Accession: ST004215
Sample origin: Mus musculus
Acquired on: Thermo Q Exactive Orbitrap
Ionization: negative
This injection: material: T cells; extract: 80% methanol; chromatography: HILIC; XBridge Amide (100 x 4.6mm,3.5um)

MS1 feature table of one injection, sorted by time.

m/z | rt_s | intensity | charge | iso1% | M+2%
131.0544 | 1055 | 3.4e4 | - | - | -
137.9963 | 1055 | 2.9e4 | - | - | -
130.1274 | 1057 | 1.9e5 | - | - | -
130.1048 | 1057 | 8.2e4 | - | - | -
131.0844 | 1058 | 1.7e5 | - | - | -
131.0765 | 1058 | 5.9e4 | - | - | -
116.0796 | 1058 | 3.4e4 | - | - | -
119.0701 | 1058 | 3.3e4 | - | - | -
262.9549 | 1058 | 2.6e4 | - | - | -
89.0436 | 1060 | 4.4e4 | - | - | -
131.1115 | 1060 | 2.7e4 | - | - | -
131.0349 | 1062 | 2.0e5 | 1 | 11 | -
129.0193 | 1062 | 1.1e5 | - | - | -
130.0396 | 1062 | 4.4e4 | - | - | -
198.1498 | 1062 | 4.2e4 | - | - | -
145.0408 | 1062 | 3.8e4 | - | - | -
143.1076 | 1062 | 3.6e4 | - | - | -
163.0804 | 1062 | 3.5e4 | - | - | -
203.1038 | 1062 | 3.2e4 | - | - | -
151.0235 | 1063 | 3.5e4 | - | - | -
174.9924 | 1063 | 3.0e4 | - | - | -
142.0872 | 1065 | 4.4e4 | - | - | -
180.0416 | 1065 | 3.1e4 | - | - | -
130.1272 | 1067 | 1.8e5 | - | - | -
119.0305 | 1067 | 7.1e4 | - | - | -
112.0517 | 1067 | 3.4e4 | - | - | -
141.0223 | 1067 | 3.1e4 | - | - | -
129.0954 | 1067 | 3.1e4 | - | - | -
92.9280 | 1067 | 2.9e4 | - | - | -
87.0454 | 1067 | 2.7e4 | - | - | -
89.0342 | 1068 | 1.2e5 | - | - | -
160.0615 | 1068 | 7.0e4 | - | - | -
72.0092 | 1068 | 4.5e4 | - | - | -
113.0608 | 1068 | 3.1e4 | - | - | -
149.0244 | 1068 | 2.9e4 | - | - | -
124.0512 | 1070 | 2.8e4 | - | - | -
167.0825 | 1070 | 2.7e4 | - | - | -
89.0014 | 1072 | 2.1e5 | - | - | -
130.0463 | 1072 | 1.3e5 | - | - | -
163.0401 | 1072 | 5.6e4 | - | - | -
112.9993 | 1074 | 7.0e4 | - | - | -
135.0122 | 1074 | 6.5e4 | - | - | -
131.0661 | 1074 | 5.2e4 | - | - | -
77.0156 | 1074 | 3.3e4 | - | - | -
130.0827 | 1075 | 4.3e5 | - | - | -
89.1128 | 1075 | 4.3e5 | - | - | -
130.2429 | 1075 | 3.0e5 | 1 | 6 | -
116.0677 | 1075 | 1.3e5 | - | - | -
88.9374 | 1075 | 1.3e5 | - | - | -
89.0154 | 1075 | 1.3e5 | - | - | -
116.2028 | 1075 | 1.0e5 | - | - | -
110.0247 | 1075 | 9.3e4 | - | - | -
119.0305 | 1075 | 8.0e4 | - | - | -
115.9399 | 1075 | 7.6e4 | - | - | -
129.7771 | 1075 | 3.2e4 | - | - | -
118.0410 | 1075 | 2.9e4 | - | - | -
141.0305 | 1077 | 4.5e4 | - | - | -
116.9286 | 1077 | 3.1e4 | - | - | -
128.0305 | 1077 | 3.1e4 | - | - | -
92.9280 | 1077 | 2.9e4 | - | - | -
129.0193 | 1079 | 1.2e5 | - | - | -
90.0307 | 1079 | 4.6e4 | - | - | -
76.0122 | 1079 | 3.0e4 | - | - | -
200.1290 | 1079 | 2.9e4 | - | - | -
89.0339 | 1080 | 8.5e4 | - | - | -
154.9283 | 1080 | 3.6e4 | - | - | -
120.0383 | 1082 | 4.1e5 | - | - | -
145.0870 | 1082 | 4.4e4 | - | - | -
187.0513 | 1082 | 3.4e4 | - | - | -
92.0116 | 1082 | 3.1e4 | - | - | -
187.0419 | 1082 | 3.0e4 | - | - | -
220.9708 | 1082 | 2.7e4 | - | - | -
127.9967 | 1084 | 3.1e4 | - | - | -
137.0243 | 1085 | 1.4e5 | - | - | -
130.0689 | 1085 | 5.9e4 | - | - | -
116.0860 | 1085 | 3.6e4 | - | - | -
156.0779 | 1085 | 2.7e4 | - | - | -
130.0825 | 1087 | 4.7e5 | - | - | -
89.0474 | 1087 | 2.1e5 | - | - | -
131.0662 | 1087 | 5.7e4 | - | - | -
168.0431 | 1087 | 4.7e4 | - | - | -
124.0514 | 1087 | 3.3e4 | - | - | -
130.0511 | 1089 | 3.3e5 | - | - | -
131.0843 | 1089 | 1.8e5 | - | - | -
89.0341 | 1089 | 1.6e5 | - | - | -
129.0506 | 1089 | 6.9e4 | - | - | -
243.0620 | 1089 | 3.1e4 | - | - | -
175.0724 | 1089 | 2.9e4 | - | - | -
206.0821 | 1089 | 2.8e4 | - | - | -
198.0748 | 1089 | 2.6e4 | - | - | -
173.0819 | 1091 | 6.7e4 | - | - | -
116.1048 | 1091 | 5.5e4 | - | - | -
90.0307 | 1091 | 3.9e4 | - | - | -
213.0880 | 1091 | 2.9e4 | - | - | -
89.0218 | 1092 | 4.8e5 | - | - | -
89.0475 | 1092 | 2.4e5 | - | - | -
89.1134 | 1092 | 2.3e5 | - | - | -
129.9330 | 1092 | 1.5e5 | - | - | -
115.9416 | 1092 | 5.7e4 | - | - | -
118.8998 | 1092 | 3.2e4 | - | - | -
128.9031 | 1092 | 2.6e4 | - | - | -
110.0359 | 1092 | 2.6e4 | - | - | -
91.0287 | 1094 | 3.9e5 | - | - | -
89.1127 | 1097 | 4.8e5 | - | - | -
88.9360 | 1097 | 3.4e5 | - | - | -
130.2430 | 1097 | 2.8e5 | - | - | -
130.1257 | 1099 | 9.8e4 | - | - | -
131.0660 | 1099 | 5.7e4 | - | - | -
124.0506 | 1099 | 2.9e4 | - | - | -
156.1030 | 1099 | 2.8e4 | - | - | -
129.0510 | 1101 | 7.0e4 | - | - | -
217.1192 | 1101 | 4.2e4 | - | - | -
130.0935 | 1102 | 3.1e5 | - | - | -
68.0142 | 1102 | 7.9e4 | - | - | -
156.9978 | 1102 | 6.7e4 | - | - | -
130.0987 | 1102 | 6.6e4 | - | - | -
118.0227 | 1102 | 2.6e4 | - | - | -
116.0773 | 1104 | 5.8e4 | - | - | -
173.0046 | 1104 | 3.2e4 | - | - | -
233.1545 | 1104 | 3.2e4 | - | - | -
99.0451 | 1104 | 3.0e4 | - | - | -
123.0201 | 1104 | 2.9e4 | - | - | -
123.9021 | 1104 | 2.6e4 | - | - | -
89.0350 | 1106 | 1.0e5 | - | - | -
130.1043 | 1106 | 6.6e4 | - | - | -
90.0307 | 1106 | 3.9e4 | - | - | -
119.0003 | 1106 | 3.6e4 | - | - | -
131.0842 | 1107 | 1.7e5 | - | - | -
129.0194 | 1107 | 1.3e5 | - | - | -
147.0451 | 1107 | 5.7e4 | - | - | -
143.0461 | 1107 | 4.2e4 | - | - | -
116.0581 | 1107 | 3.6e4 | - | - | -
228.1240 | 1107 | 3.2e4 | - | - | -
157.0058 | 1109 | 2.9e4 | - | - | -
89.0151 | 1111 | 1.4e5 | - | - | -
89.0335 | 1111 | 1.2e5 | - | - | -
130.0764 | 1111 | 4.7e4 | - | - | -
185.0122 | 1111 | 3.2e4 | - | - | -
162.0560 | 1111 | 3.2e4 | - | - | -
170.0460 | 1111 | 3.0e4 | - | - | -
257.1619 | 1111 | 2.8e4 | - | - | -
140.0718 | 1111 | 2.7e4 | - | - | -
145.0508 | 1113 | 1.8e5 | - | - | -
242.0797 | 1113 | 1.4e5 | 1 | 10 | -
119.0305 | 1113 | 8.2e4 | - | - | -
129.0518 | 1113 | 5.8e4 | - | - | -
203.1036 | 1113 | 2.9e4 | - | - | -
100.0402 | 1113 | 2.7e4 | - | - | -
131.0661 | 1114 | 5.4e4 | - | - | -
119.0698 | 1114 | 4.2e4 | - | - | -
108.0455 | 1114 | 3.8e4 | - | - | -
89.0470 | 1116 | 2.9e5 | - | - | -
130.1272 | 1116 | 1.6e5 | - | - | -
116.1053 | 1116 | 5.7e4 | - | - | -
149.0470 | 1116 | 4.3e4 | - | - | -
159.0855 | 1118 | 7.5e4 | - | - | -
171.0663 | 1118 | 5.7e4 | - | - | -
164.0354 | 1118 | 3.6e4 | - | - | -
207.0509 | 1118 | 3.1e4 | - | - | -
89.1131 | 1119 | 2.4e5 | - | - | -
131.0349 | 1119 | 2.2e5 | - | - | -
116.0675 | 1119 | 1.2e5 | - | - | -
90.0189 | 1121 | 3.1e4 | - | - | -
141.0557 | 1121 | 2.7e4 | - | - | -
130.0832 | 1123 | 4.3e5 | - | - | -
125.0012 | 1123 | 6.4e4 | - | - | -
194.9058 | 1123 | 5.2e4 | - | - | -
112.0039 | 1123 | 3.2e4 | - | - | -
138.0307 | 1123 | 2.7e4 | - | - | -
149.0245 | 1123 | 2.6e4 | - | - | -
120.0383 | 1124 | 4.5e5 | - | - | -
89.0477 | 1124 | 1.9e5 | - | - | -
130.1282 | 1124 | 1.1e5 | - | - | -
131.0761 | 1124 | 6.4e4 | - | - | -
89.0434 | 1124 | 3.5e4 | - | - | -
154.0873 | 1126 | 5.3e4 | - | - | -
149.0469 | 1126 | 5.0e4 | - | - | -
116.0804 | 1126 | 2.9e4 | - | - | -
138.0561 | 1126 | 2.8e4 | - | - | -
129.0599 | 1128 | 6.1e4 | - | - | -
131.0752 | 1128 | 5.7e4 | - | - | -
92.0115 | 1128 | 2.9e4 | - | - | -
116.0674 | 1130 | 1.2e5 | - | - | -
165.0670 | 1131 | 5.2e4 | - | - | -
89.0435 | 1131 | 3.8e4 | - | - | -
198.1499 | 1131 | 2.6e4 | - | - | -
130.0477 | 1133 | 1.4e5 | - | - | -
129.0510 | 1133 | 7.2e4 | - | - | -
117.0779 | 1133 | 3.0e4 | - | - | -
89.0150 | 1135 | 1.3e5 | - | - | -
89.0302 | 1135 | 1.2e5 | - | - | -
127.0013 | 1135 | 7.6e4 | - | - | -
293.1254 | 1135 | 2.8e4 | - | - | -
131.0349 | 1136 | 2.4e5 | 1 | 10 | -
130.1076 | 1136 | 4.0e4 | - | - | -
173.1012 | 1136 | 3.4e4 | - | - | -
89.0023 | 1138 | 2.6e5 | - | - | -
208.9345 | 1138 | 1.3e5 | - | - | -
131.0661 | 1138 | 6.4e4 | - | - | -
200.0928 | 1138 | 5.6e4 | - | - | -
